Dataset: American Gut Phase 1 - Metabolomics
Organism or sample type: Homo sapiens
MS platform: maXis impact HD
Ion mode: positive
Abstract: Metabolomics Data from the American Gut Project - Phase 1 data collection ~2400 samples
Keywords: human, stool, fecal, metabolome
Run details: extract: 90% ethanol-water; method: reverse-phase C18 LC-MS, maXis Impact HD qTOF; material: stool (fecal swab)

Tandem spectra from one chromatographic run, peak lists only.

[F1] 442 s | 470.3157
85.1011 <491> 89.0598 <893> 90.0633 <424> 95.0821 <413> 109.1058 <324> 133.0849 <748> 134.0965 <324> 145.0811 <435> 166.0905 <681> 167.0934 <335> 177.1199 <379> 207.1455 <391> 210.1129 <569> 239.2367 <714> 276.1449 <379> 280.3478 <379> 281.1652 <513> 283.2630 <10000> 284.2677 <1451> 285.2622 <938> 286.2670 <368> 329.7287 <424> 351.2077 <480> 378.2242 <335> 397.2467 <379> 467.3600 <480> 468.7757 <413> 470.3170 <1953>

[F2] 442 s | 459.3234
87.0476 <306> 89.0599 <2042> 95.0853 <448> 109.1018 <263> 113.0650 <256> 133.0870 <2646> 134.0874 <377> 155.1000 <413> 176.0991 <213> 177.1119 <1217> 186.1193 <213> 199.1291 <256> 210.1213 <213> 220.2541 <213> 221.1341 <242> 221.2274 <334> 233.1750 <213> 239.2407 <271> 283.2632 <10000> 283.3264 <427> 284.2672 <3188> 285.2746 <569> 309.1082 <242> 310.3045 <242> 311.3170 <242> 342.2861 <263> 457.3469 <271>

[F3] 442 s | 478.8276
89.0606 <863> 102.0668 <325> 117.0904 <305> 129.1341 <345> 131.0754 <355> 133.0841 <944> 144.0765 <376> 160.1276 <406> 166.0886 <579> 177.1073 <721> 195.0481 <345> 199.1682 <386> 212.2480 <396> 235.1633 <376> 237.9902 <366> 239.2352 <579> 255.2305 <640> 283.2613 <10000> 284.0882 <315> 284.2660 <1137> 307.2144 <315> 327.2869 <315> 329.2255 <325> 351.1934 <366> 371.2263 <457> 470.3094 <335> 470.8250 <619> 477.3040 <406>

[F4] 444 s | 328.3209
85.1027 <652> 93.0687 <629> 111.0805 <466> 121.1004 <862> 149.1357 <676> 153.0780 <862> 252.1795 <769> 267.2647 <839> 282.2680 <443> 285.3001 <420> 286.3193 <373> 310.3108 <1025> 311.3008 <1025> 312.3021 <1119> 321.8814 <466> 328.3237 <10000>

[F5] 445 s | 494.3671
81.0677 <648> 85.0978 <580> 127.0825 <1467> 145.0957 <1229> 157.1223 <580> 183.1752 <682> 244.0551 <819> 255.1715 <956> 255.2300 <10000> 256.2356 <3618> 283.2617 <853> 309.2854 <853> 315.1387 <648> 321.2467 <580> 393.7388 <956> 433.2378 <648> 435.3104 <648> 435.3521 <614> 448.3663 <819> 455.3494 <580> 494.3722 <2150>

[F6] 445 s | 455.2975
89.0570 <1149> 94.0848 <1322> 115.1021 <747> 116.9959 <977> 134.0722 <632> 143.1027 <747> 146.0822 <891> 171.1378 <517> 173.0869 <460> 177.1760 <776> 190.1652 <632> 231.1194 <575> 233.1827 <546> 252.1474 <1350> 274.2546 <603> 275.2837 <804> 283.2673 <862> 284.8601 <690> 356.8236 <776> 383.3829 <632> 390.9089 <1466> 393.2875 <690> 399.3078 <517> 435.3250 <718> 453.3211 <920> 455.2928 <10000>

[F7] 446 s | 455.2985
120.0805 <523> 127.1091 <294> 165.1226 <185> 193.1255 <185> 205.1647 <262> 219.2098 <229> 222.2328 <349> 250.1501 <174> 323.2387 <207> 332.0987 <349> 333.2966 <305> 379.1766 <251> 395.7259 <403> 396.2346 <349> 409.3463 <218> 417.2121 <305> 432.2236 <251> 437.3022 <218> 453.3167 <196> 455.2974 <10000>

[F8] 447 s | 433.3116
98.9838 <4321> 129.0419 <771> 177.1104 <494> 215.1392 <926> 236.0565 <555> 251.0823 <648> 255.2326 <10000> 256.2344 <525> 262.2040 <833> 283.2607 <988> 368.2674 <1235> 373.7236 <617> 415.3359 <555> 431.3974 <648>

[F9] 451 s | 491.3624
89.0583 <414> 97.0645 <336> 133.0896 <802> 185.1163 <336> 187.0659 <401> 207.1172 <272> 218.1204 <323> 255.2297 <1138> 283.1922 <259> 283.2137 <634> 283.2638 <10000> 284.2690 <1772> 285.2522 <311> 290.1207 <207> 309.2782 <298> 327.7085 <323> 351.1185 <233> 372.3181 <207> 455.3492 <311> 465.3759 <440> 474.3592 <246> 488.3905 <246>

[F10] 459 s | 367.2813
76.0360 <4318> 83.0879 <6136> 102.0838 <5454> 149.1189 <4772> 177.0874 <4546> 183.1848 <10000> 184.1681 <4772> 199.2075 <5910> 235.2411 <5000> 239.0927 <3864> 289.0855 <4093> 350.3296 <5000> 365.1880 <3864> 365.2902 <5228>

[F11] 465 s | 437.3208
89.0597 <208> 98.9847 <6411> 116.9904 <216> 131.9503 <141> 140.0110 <230> 200.1800 <297> 202.1246 <238> 205.1984 <164> 247.9978 <134> 267.1670 <171> 268.1707 <193> 281.1089 <156> 296.1801 <245> 298.2808 <171> 311.3081 <178> 315.1797 <193> 375.2413 <171> 378.2663 <141> 396.2062 <178> 400.7976 <223> 432.9465 <201> 435.3015 <223> 435.3409 <312> 437.3223 <10000>

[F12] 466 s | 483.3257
88.0471 <947> 125.0986 <978> 173.0200 <599> 205.1547 <757> 224.8649 <568> 235.1229 <789> 255.2319 <631> 256.9300 <1167> 259.2516 <789> 265.2114 <789> 277.1115 <536> 312.9802 <568> 398.0467 <726> 402.3302 <599> 448.3081 <662> 479.8334 <820> 480.5099 <915> 481.2517 <757> 481.3517 <7539> 481.5429 <978> 483.3297 <10000>

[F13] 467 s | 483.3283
81.0703 <457> 99.0427 <576> 113.1314 <358> 123.1176 <576> 137.1236 <417> 152.1145 <616> 189.1583 <576> 203.1309 <358> 213.2221 <457> 243.1571 <477> 261.1977 <696> 262.1597 <596> 309.2304 <477> 343.2937 <417> 398.3085 <398> 459.2859 <477> 465.3752 <517> 466.1778 <398> 466.3762 <398> 480.5519 <417> 481.3483 <10000> 481.4326 <477> 481.5555 <358> 483.3296 <4731>

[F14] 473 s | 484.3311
79.0561 <435> 89.0607 <991> 94.0762 <539> 109.1006 <435> 111.1156 <539> 115.1094 <782> 116.1121 <643> 133.0831 <1044> 141.0543 <591> 173.1581 <435> 210.1183 <852> 218.0241 <539> 227.2027 <557> 233.1698 <470> 263.9370 <470> 273.2087 <504> 278.3056 <557> 305.2199 <487> 311.2489 <852> 311.2949 <10000> 312.2977 <1774> 313.2982 <922> 321.7372 <574> 351.1987 <609> 372.2351 <504> 377.2136 <452> 454.3678 <452> 463.4080 <452>

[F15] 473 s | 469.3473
85.0999 <1016> 102.0654 <880> 107.0872 <609> 109.0975 <677> 123.1253 <858> 124.1196 <519> 133.0845 <700> 171.1370 <880> 179.1383 <497> 188.1005 <903> 207.0902 <587> 227.1954 <474> 228.2031 <519> 239.1472 <677> 252.9737 <519> 267.2723 <993> 311.2936 <4062> 311.3554 <677> 343.2926 <497> 423.3205 <542> 426.4015 <519> 466.5342 <1760> 467.2183 <609> 467.3220 <609> 467.3527 <948> 467.4412 <655> 467.5319 <1377> 469.3517 <10000>

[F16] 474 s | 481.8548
85.1024 <489> 96.0890 <276> 97.1005 <443> 103.0423 <313> 109.0805 <276> 123.1189 <313> 133.0846 <1364> 137.1415 <267> 144.0836 <562> 177.1097 <571> 210.1134 <249> 214.1555 <350> 215.1634 <313> 223.1223 <369> 228.2090 <286> 254.1449 <221> 267.2653 <940> 307.2507 <267> 311.2949 <10000> 312.2958 <1484> 351.2043 <415> 377.2230 <323> 397.2392 <276> 463.4071 <286> 464.4040 <295> 480.2911 <332>

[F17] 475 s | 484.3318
81.0341 <211> 85.1002 <274> 87.0459 <274> 89.0621 <377> 95.0851 <457> 115.1120 <228> 117.0915 <343> 121.1067 <240> 123.1118 <388> 133.0849 <417> 144.0767 <560> 166.0924 <554> 173.1532 <491> 175.1317 <331> 177.1109 <428> 267.2713 <737> 311.2015 <206> 311.2935 <10000> 312.2968 <2222> 343.2562 <257> 351.2025 <411> 421.2340 <228> 471.2961 <206> 481.2821 <263> 481.3563 <337>

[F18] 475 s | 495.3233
81.0701 <263> 83.0840 <332> 85.1030 <254> 89.0614 <1678> 98.9821 <273> 133.0654 <585> 133.0844 <2292> 134.0923 <361> 177.1102 <1190> 228.2008 <244> 232.8043 <341> 255.1379 <322> 255.1956 <283> 256.2355 <449> 267.2696 <1063> 311.2932 <9004> 312.2339 <312> 312.2969 <1190> 313.3036 <712> 327.1974 <459> 359.2619 <312> 406.2523 <273> 421.2363 <254> 459.2746 <312> 465.0767 <273> 468.3900 <341> 492.5268 <263> 495.3230 <10000>

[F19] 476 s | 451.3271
82.0723 <371> 87.0439 <314> 89.0596 <2786> 90.0622 <466> 91.0747 <361> 98.9817 <323> 123.1171 <257> 127.1098 <276> 133.0846 <3945> 146.0910 <323> 155.0997 <998> 171.1404 <570> 175.0928 <323> 177.1087 <808> 183.1723 <323> 199.1241 <247> 221.1394 <723> 228.2017 <276> 267.1711 <285> 267.2624 <494> 268.2664 <295> 311.2458 <323> 311.2944 <10000> 312.2966 <1986> 313.2962 <494> 318.1964 <323> 348.1906 <314> 432.1245 <285>

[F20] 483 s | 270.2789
111.1167 <562> 139.1415 <539> 186.1838 <539> 196.2042 <492> 270.2812 <10000>

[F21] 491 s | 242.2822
85.1011 <1042> 97.1007 <311> 100.1224 <344> 141.1335 <365> 155.0309 <344> 165.1285 <365> 242.2831 <10000>

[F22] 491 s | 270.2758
81.0684 <162> 83.0801 <216> 84.0825 <309> 97.0929 <247> 98.1044 <208> 117.0694 <224> 156.9641 <224> 233.1940 <201> 246.2917 <262> 253.2650 <154> 270.2782 <10000>

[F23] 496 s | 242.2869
85.1012 <1283> 99.1074 <412> 199.1274 <212> 211.1642 <282> 219.8725 <306> 242.2846 <10000>

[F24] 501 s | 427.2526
81.0279 <771> 84.0875 <432> 85.0961 <451> 109.0787 <508> 109.1028 <10000> 110.1014 <902> 111.0470 <959> 127.1128 <3140> 128.1132 <564> 139.1486 <414> 174.1339 <470> 179.0079 <451> 182.9964 <771> 194.9892 <714> 198.0486 <695> 198.9912 <564> 213.0062 <752> 214.9952 <902> 229.9996 <526> 231.0021 <583> 232.9926 <451> 245.1868 <432> 247.0587 <432> 283.0578 <489> 393.3757 <1203> 394.3685 <677> 411.3890 <714> 427.2532 <2576>

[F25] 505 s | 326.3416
89.0680 <983> 133.0887 <614> 189.1639 <393> 219.2118 <540> 230.2462 <540> 284.2931 <2900> 285.2885 <1327> 301.0611 <491> 310.3133 <540> 324.3288 <1130> 326.3443 <10000>

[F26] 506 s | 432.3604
80.9720 <280> 85.1024 <405> 98.9847 <10000> 100.9894 <358> 116.9924 <623> 132.9797 <405> 143.1103 <498> 151.0784 <312> 164.0816 <1262> 166.0871 <280> 167.0706 <312> 172.1205 <421> 189.0919 <374> 191.1041 <748> 197.0073 <405> 199.0043 <374> 200.9747 <421> 210.9798 <280> 215.0036 <312> 215.0201 <296> 267.0984 <312> 353.1945 <327> 382.0263 <608> 430.1461 <296> 430.2184 <374> 430.2865 <312> 430.3885 <608> 432.3562 <1401>

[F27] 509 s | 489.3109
90.0669 <701> 133.0817 <1067> 134.0878 <1311> 177.1105 <975> 177.1481 <732> 181.1574 <610> 183.1106 <884> 195.1233 <549> 230.1184 <884> 239.1466 <671> 254.3026 <579> 265.0630 <579> 299.1976 <488> 311.2966 <10000> 312.2961 <1951> 313.3008 <1555> 337.3054 <1311> 343.1913 <701> 368.6764 <762> 377.1921 <610> 380.3562 <671> 433.2416 <549> 445.7910 <640> 471.3625 <1189> 487.2945 <1616> 487.3638 <3110>

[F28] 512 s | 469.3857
126.0218 <330> 130.0838 <382> 174.1344 <417> 202.0793 <312> 203.8828 <504> 206.1170 <295> 207.0703 <538> 209.0260 <295> 213.1526 <451> 242.2865 <538> 250.2456 <330> 325.9258 <382> 362.1172 <590> 412.3495 <538> 421.3582 <521> 450.4458 <330> 466.3748 <451> 466.4067 <434> 466.5394 <1528> 467.2767 <868> 467.3332 <3247> 467.5399 <2466> 469.3891 <10000>

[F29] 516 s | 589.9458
99.0821 <1039> 101.0944 <1255> 115.0718 <502> 115.1108 <2151> 117.0897 <3799> 118.0957 <1093> 133.1033 <538> 142.9743 <555> 153.0527 <502> 173.1560 <2491> 175.1049 <555> 175.1325 <4211> 222.1324 <699> 227.2003 <1649> 228.1974 <573> 233.1746 <2240> 234.1752 <842> 291.2179 <825> 310.3102 <2581> 311.2903 <538> 331.2169 <538> 339.2489 <573> 350.2543 <573> 407.2947 <573> 587.4210 <1183> 587.5525 <806> 588.3398 <520> 588.3864 <10000>

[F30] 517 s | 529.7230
79.0678 <1136> 81.0686 <694> 99.0815 <662> 108.0856 <947> 112.1167 <694> 115.0729 <947> 117.0905 <10000> 133.0812 <978> 135.0959 <1577> 137.0074 <662> 137.1010 <1010> 146.1128 <4321> 175.1333 <8140> 177.1108 <789> 204.1470 <820> 213.0397 <789> 227.2044 <1641> 233.1731 <3345> 234.1769 <726> 243.1618 <1199> 291.1440 <726> 300.2890 <726> 309.2303 <662> 349.2493 <789> 409.3640 <757> 495.4463 <757> 527.3494 <1577> 527.3852 <2556>

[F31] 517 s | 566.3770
89.0594 <657> 101.0971 <757> 131.0714 <631> 135.1077 <707> 136.1043 <1136> 151.1464 <757> 161.9676 <707> 171.1395 <757> 175.0941 <631> 175.1338 <1364> 199.1681 <833> 211.1282 <631> 214.1538 <606> 227.2017 <8433> 228.2007 <1439> 236.1643 <606> 256.2308 <859> 282.2793 <4167> 283.2575 <757> 299.3066 <1414> 310.3095 <3611> 311.3201 <1237> 323.7158 <631> 341.2034 <631> 388.2028 <732> 515.3082 <833> 563.3661 <985> 566.3749 <10000>

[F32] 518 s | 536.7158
81.0293 <1884> 99.0840 <1267> 117.0901 <5479> 175.1328 <7466> 176.1376 <2466> 177.1632 <959> 186.1257 <1986> 204.1584 <1301> 214.1296 <1130> 215.1478 <1884> 224.0710 <1335> 227.1980 <1678> 233.1722 <2157> 242.1925 <1301> 244.1631 <2739> 281.2961 <1610> 282.2797 <10000> 283.2817 <2192> 287.0936 <1165> 299.3080 <1233> 300.3109 <1165> 331.2040 <1747> 355.0665 <1301> 371.0902 <1267> 371.2323 <2020> 418.2959 <1370> 467.2755 <1130> 493.3551 <993>

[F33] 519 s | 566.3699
85.1035 <750> 117.0901 <1843> 137.1061 <875> 154.1281 <719> 175.1299 <1781> 199.0636 <719> 203.1365 <1687> 227.2025 <1594> 229.2168 <719> 231.1677 <812> 233.1751 <1375> 281.2629 <781> 282.2805 <1375> 283.2407 <781> 283.2619 <1031> 298.1622 <969> 299.2931 <906> 310.3099 <4688> 311.2716 <906> 311.2990 <1219> 312.3271 <938> 325.3096 <750> 328.3382 <750> 333.1852 <1031> 433.2665 <906> 563.3992 <938> 564.3748 <812> 566.3707 <10000>

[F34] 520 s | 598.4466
81.0306 <5515> 87.0445 <6391> 115.1105 <10000> 117.0897 <8661> 118.0983 <1908> 160.0984 <1804> 173.1519 <7372> 174.1559 <2114> 175.1339 <3556> 185.1325 <4124> 214.1522 <6083> 215.1380 <1855> 227.1997 <2939> 231.1866 <2062> 233.1705 <6601> 234.1605 <1804> 243.1747 <2475> 272.2001 <5620> 284.2776 <2114> 289.1829 <2011> 291.2176 <2423> 311.3116 <2526> 340.3321 <2733> 356.7781 <1908> 428.3031 <1804> 487.3186 <1959> 492.0304 <2062> 595.4639 <2939>

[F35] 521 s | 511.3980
89.0620 <430> 133.0854 <892> 162.9021 <264> 176.9616 <479> 183.2104 <281> 227.1998 <859> 228.2132 <446> 233.1691 <562> 256.2609 <992> 284.3036 <446> 285.2986 <364> 320.9713 <446> 328.2750 <446> 337.2370 <397> 337.2673 <314> 429.2335 <397> 447.3942 <281> 451.1509 <446> 452.3698 <298> 492.3300 <281> 508.5443 <6064> 509.3947 <430> 509.5532 <4248> 511.4019 <10000>

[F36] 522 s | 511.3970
135.1205 <600> 155.1103 <714> 164.1560 <771> 168.1292 <1000> 177.0966 <629> 225.1883 <914> 227.2006 <3030> 228.2029 <514> 236.2347 <629> 241.9987 <1400> 254.2454 <571> 256.2490 <514> 274.0187 <685> 281.2919 <800> 283.2561 <914> 284.2682 <829> 284.3012 <972> 311.1615 <629> 328.2075 <457> 340.2829 <543> 394.3612 <886> 407.2539 <1115> 508.3405 <600> 508.4240 <657> 508.4953 <1257> 508.5469 <10000> 509.5488 <4514> 511.4006 <6914>

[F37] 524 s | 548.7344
77.0613 <867> 81.0368 <1243> 87.0442 <1619> 89.0607 <1359> 117.0909 <10000> 118.0956 <1127> 146.1114 <2081> 147.1163 <809> 149.1300 <751> 175.1316 <7485> 176.1345 <838> 185.1474 <723> 203.1253 <665> 204.1800 <665> 227.1979 <665> 233.1714 <4768> 251.1790 <954> 275.2993 <665> 282.2798 <1243> 296.2621 <838> 309.2273 <925> 324.2780 <1127> 368.2603 <954> 425.3016 <1011> 487.7490 <867> 492.4637 <809> 545.3763 <1069> 546.4845 <1619>

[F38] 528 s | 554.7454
81.0315 <4634> 99.0799 <1877> 108.0862 <1149> 117.0913 <9807> 133.0876 <1686> 159.1366 <958> 175.1347 <10000> 177.1369 <958> 186.1243 <5901> 205.1020 <958> 227.2009 <4060> 228.2049 <1303> 233.1755 <5632> 245.1764 <1264> 261.2252 <1034> 273.6948 <1073> 281.7248 <1341> 282.2828 <1111> 284.2953 <1149> 291.2135 <1417> 292.2257 <1111> 302.7102 <1149> 331.2237 <1111> 405.1585 <1073> 443.9506 <1034> 545.3036 <1073> 545.3705 <1188> 551.3561 <1073>

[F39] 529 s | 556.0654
81.0303 <890> 87.0417 <618> 98.9874 <634> 116.0821 <573> 117.0908 <10000> 118.0913 <950> 124.0867 <663> 146.1104 <1025> 175.1333 <5688> 186.1224 <2534> 195.8041 <573> 215.1468 <784> 227.2078 <800> 233.1737 <3982> 234.1784 <1464> 244.1697 <2081> 255.1510 <588> 291.2190 <709> 313.2000 <1252> 349.2594 <800> 371.2285 <754> 389.2526 <709> 447.2985 <980> 545.3772 <679> 553.2912 <649> 553.4029 <2112> 554.4208 <1583> 554.4659 <679>

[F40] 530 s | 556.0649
81.0308 <1121> 99.0816 <953> 108.0836 <785> 115.0748 <1794> 117.0906 <10000> 135.0984 <1196> 137.1048 <1383> 146.1045 <1196> 157.1056 <654> 175.1310 <6279> 186.1234 <3757> 189.0790 <617> 195.0894 <617> 201.8109 <748> 204.1532 <635> 215.1368 <822> 233.1736 <3850> 240.8372 <635> 244.1689 <2056> 273.1841 <1794> 291.2125 <654> 313.1915 <785> 336.7491 <654> 448.2972 <767> 487.3060 <860> 545.4721 <635> 553.3778 <710> 554.4070 <1439>

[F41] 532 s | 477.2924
80.9732 <235> 91.0536 <305> 98.9509 <352> 98.9842 <10000> 116.9941 <481> 117.0900 <317> 134.1070 <270> 171.0189 <411> 191.1722 <258> 251.0463 <282> 253.0425 <751> 267.1745 <1854> 268.1668 <340> 269.1284 <282> 269.1693 <399> 309.1072 <833> 326.3561 <329> 327.7944 <387> 365.1647 <1209> 367.2668 <270> 383.1703 <270> 421.2268 <270> 427.5055 <329> 432.9815 <364> 435.3619 <1350> 436.3681 <669> 474.3271 <305> 475.2895 <270>

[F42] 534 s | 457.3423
109.1032 <6578> 133.0860 <6839> 175.1297 <6839> 219.1635 <5789> 249.2232 <8945> 259.1471 <6050> 289.0482 <5789> 335.1815 <5000> 435.2589 <4472> 454.4924 <4472> 455.4383 <10000>

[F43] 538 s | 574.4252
81.0329 <1404> 99.0796 <4761> 108.0869 <1478> 117.0906 <10000> 118.0920 <1630> 137.1036 <1028> 157.1021 <1378> 175.1328 <9072> 176.1336 <1754> 186.1240 <2507> 204.1535 <1528> 215.1426 <2732> 229.0864 <1003> 233.1755 <5537> 234.1832 <1278> 244.1618 <1654> 262.1982 <2581> 273.1852 <1378> 291.2120 <3232> 293.2242 <1028> 331.2047 <927> 407.3006 <1053> 408.3065 <1103> 487.3276 <1053> 488.3197 <1604> 505.3303 <1830> 571.4151 <1478> 572.4160 <1804>

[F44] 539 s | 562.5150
137.1064 <237> 280.2584 <218> 281.2968 <1841> 282.1131 <275> 282.2783 <10000> 283.2793 <1179> 299.3088 <1877> 300.3297 <206> 309.3271 <1635> 310.3108 <8623> 311.3154 <1528> 327.3368 <1179> 328.3262 <225> 544.5063 <449> 559.3798 <836> 560.3856 <599> 562.5181 <580>

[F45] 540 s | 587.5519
87.0450 <671> 115.1107 <895> 135.1154 <767> 154.1268 <927> 175.1311 <1438> 187.1257 <831> 193.1460 <735> 227.2000 <1246> 227.9270 <799> 245.9412 <799> 246.9146 <799> 274.9451 <767> 283.2651 <735> 302.2145 <1054> 311.2968 <767> 331.2149 <767> 419.1130 <1438> 433.9920 <1022> 475.9867 <1278> 505.3609 <862> 531.2476 <1310> 548.5745 <927> 556.0324 <1054> 558.0026 <1150> 584.4045 <831> 584.5861 <958> 586.0215 <958> 587.5524 <10000>

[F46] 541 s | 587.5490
133.0842 <880> 151.0752 <388> 173.1494 <358> 175.1291 <805> 185.1315 <551> 186.0734 <388> 202.9020 <507> 203.0789 <343> 215.1462 <358> 233.1761 <403> 244.1658 <477> 248.1517 <432> 255.1641 <477> 262.8288 <373> 286.8327 <566> 289.9349 <388> 291.2112 <492> 342.2141 <715> 435.3489 <373> 439.7858 <373> 452.2631 <358> 476.0055 <403> 528.3712 <358> 557.8576 <462> 558.0165 <1342> 559.0127 <373> 585.4852 <880> 587.5546 <10000>

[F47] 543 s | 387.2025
147.1198 <833> 227.2100 <609> 241.2297 <545> 341.2069 <930> 361.1870 <769> 369.2729 <769> 385.1412 <577> 385.2549 <5288> 385.2937 <3943> 385.3364 <1538> 387.2005 <10000>

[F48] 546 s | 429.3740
98.9823 <646> 111.1140 <831> 119.0822 <769> 135.0994 <862> 139.0733 <862> 142.0765 <831> 151.0779 <923> 164.8170 <1169> 165.0892 <3384> 167.0682 <677> 167.1030 <1077> 176.0882 <862> 179.1047 <984> 187.1492 <923> 191.1066 <1384> 192.1114 <892> 193.0874 <800> 201.0931 <769> 202.0973 <646> 205.1269 <800> 219.1297 <677> 247.1671 <646> 306.2364 <707> 320.3008 <769> 382.3259 <862> 427.2084 <862> 427.3053 <6738> 429.3755 <10000>

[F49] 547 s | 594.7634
81.0317 <941> 87.0445 <2944> 91.0601 <757> 99.0786 <1779> 115.0775 <695> 117.0907 <10000> 118.0925 <1022> 175.1325 <5400> 177.1081 <920> 186.1234 <3784> 204.1538 <695> 215.1460 <2781> 227.1989 <695> 233.1744 <4089> 244.1626 <2126> 262.1954 <1677> 291.2154 <1002> 292.2142 <1145> 309.3247 <880> 310.3094 <4131> 311.3009 <859> 327.3325 <2332> 353.3077 <757> 389.2624 <716> 427.7876 <695> 487.3224 <1309> 591.3746 <777> 592.5767 <757>

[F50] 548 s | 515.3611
84.0440 <665> 98.9843 <1478> 116.9936 <517> 117.0880 <493> 152.0320 <591> 157.1223 <419> 158.9469 <419> 175.1313 <616> 176.9593 <739> 190.9022 <616> 256.2394 <1207> 265.0195 <566> 267.1676 <566> 275.1151 <493> 283.2592 <616> 284.1893 <616> 311.2773 <616> 435.3745 <468> 471.2539 <591> 512.3679 <1182> 512.5015 <1010> 515.3560 <10000>

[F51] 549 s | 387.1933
108.0850 <4625> 131.0686 <3250> 151.1441 <3125> 177.1082 <2625> 205.1895 <2125> 227.0224 <2375> 283.2633 <2500> 299.0570 <3500> 329.1303 <2500> 329.3336 <2625> 338.3339 <2625> 339.3558 <4375> 341.1901 <2375> 357.2532 <2750> 368.9963 <2500> 385.2529 <10000> 385.3000 <4000> 385.3508 <6250>
